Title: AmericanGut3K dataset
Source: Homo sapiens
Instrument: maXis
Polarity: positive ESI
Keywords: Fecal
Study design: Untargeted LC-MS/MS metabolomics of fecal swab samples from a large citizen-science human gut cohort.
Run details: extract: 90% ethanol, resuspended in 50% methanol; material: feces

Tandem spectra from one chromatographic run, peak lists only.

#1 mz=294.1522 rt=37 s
86.0947:15; 99.0257:6; 115.0396:4; 128.0979:4; 132.0998:23;
134.0063:7; 138.0543:6; 138.1008:9; 139.0178:5; 144.0642:15;
145.0483:7; 164.9528:8; 168.0677:7; 182.9482:5; 186.0764:6;
186.1228:7; 194.1210:8; 201.0992:6; 208.0456:5; 210.1122:6;
211.1233:5; 212.1378:4; 214.0381:8; 229.0375:7; 230.1076:7;
230.1407:16; 234.0615:6; 240.0437:9; 247.1048:17; 252.0233:5;
258.1334:24; 267.0441:6; 276.1072:7; 276.1444:100; 277.1414:7;
294.1558:15

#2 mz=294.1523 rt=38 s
86.0942:17; 107.0676:10; 119.0482:10; 124.0654:9; 126.0536:15;
132.1016:14; 138.0558:19; 147.1156:11; 163.0232:11; 163.1262:9;
165.0975:9; 171.1395:14; 178.9933:11; 186.0812:12; 192.1462:10;
201.0965:16; 202.1075:10; 204.9302:11; 205.0109:11; 207.0539:13;
211.0826:12; 229.9713:9; 230.1403:26; 231.1428:15; 235.0580:21;
237.0377:10; 248.8934:10; 256.9214:11; 258.1415:25; 275.2683:11;
276.1037:42; 276.1431:100; 277.1163:10; 277.1474:13; 278.0944:10;
294.1544:32

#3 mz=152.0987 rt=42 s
89.0592:100; 90.0631:4; 95.0593:4; 107.0713:11; 111.0093:4;
120.0824:4; 128.0177:4; 128.0974:4; 133.0818:8; 134.0157:3;
134.0605:4; 134.0749:3; 142.0296:3; 146.0332:7; 147.0300:3

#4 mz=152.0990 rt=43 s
84.0779:7; 86.9939:7; 89.0576:100; 90.0603:18; 107.0694:19;
125.0026:7; 126.0168:8; 128.0226:9; 129.0182:10; 133.0842:15;
135.0324:9; 137.0861:8

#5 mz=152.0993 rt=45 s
86.9908:5; 89.0586:100; 102.0284:5; 109.1024:6; 110.0076:5;
115.9548:6; 122.0405:4; 133.0829:20; 134.0694:5; 135.9249:4;
139.0249:7; 140.0591:4; 144.0341:7; 146.0401:8; 146.9985:5

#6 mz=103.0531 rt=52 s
77.0393:4; 84.9568:4; 88.0255:12; 95.0499:7; 103.0527:100

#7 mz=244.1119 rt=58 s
113.0727:10; 115.0889:22; 116.0696:20; 120.0785:75; 120.1413:17;
130.0439:8; 130.0934:10; 131.1174:11; 137.1336:10; 141.0663:8;
142.1195:18; 147.0827:15; 149.0550:15; 157.1116:15; 158.0881:21;
166.0872:100; 167.0891:7; 175.1223:29; 181.0979:13; 185.1283:11;
186.1107:42; 187.1098:9; 195.0186:16; 198.9252:9; 199.0196:12;
201.1335:11; 203.0704:8; 208.1013:13; 216.0085:15; 217.0039:10;
226.1530:10; 226.2169:9; 228.1366:18; 229.1300:7

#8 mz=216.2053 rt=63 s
84.0803:63; 86.0949:86; 97.9883:66; 115.0833:69; 116.0494:80;
130.1047:91; 137.1359:74; 141.9582:69; 143.1057:66; 146.9984:83;
174.0071:86; 176.9375:77; 176.9794:100; 182.0731:94; 197.1488:60;
199.1401:66

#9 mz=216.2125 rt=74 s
117.0673:29; 128.1051:95; 133.9264:38; 145.1362:100; 160.9816:42;
174.9926:31; 183.1088:34; 193.0027:30; 194.0856:29; 194.1341:32;
197.1526:21; 198.0461:27; 199.0897:44; 199.1814:51; 200.1823:16

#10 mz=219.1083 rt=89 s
90.0554:16; 95.8949:14; 98.0218:8; 105.0411:11; 120.0895:8;
130.0467:20; 165.0942:14; 171.0096:8; 174.1024:5; 178.9500:15;
183.0225:7; 190.9941:9; 200.0842:6; 202.1040:10; 203.1789:6;
212.9566:7; 217.1030:100; 219.1090:41

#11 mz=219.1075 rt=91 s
84.0450:14; 95.0864:19; 112.0705:20; 122.0994:19; 130.0466:16;
144.1012:20; 148.0592:30; 156.1033:15; 158.0927:21; 198.9589:13;
202.1095:38; 202.1530:22; 217.1079:89; 219.1067:100

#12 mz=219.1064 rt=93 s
90.0567:7; 102.0613:10; 103.0589:8; 124.0740:8; 130.0477:9;
131.0538:9; 136.9503:6; 148.0596:29; 166.0646:9; 177.1231:6;
178.9484:8; 189.0395:6; 194.9447:6; 199.0552:8; 202.1078:10;
217.1045:100; 219.1036:38
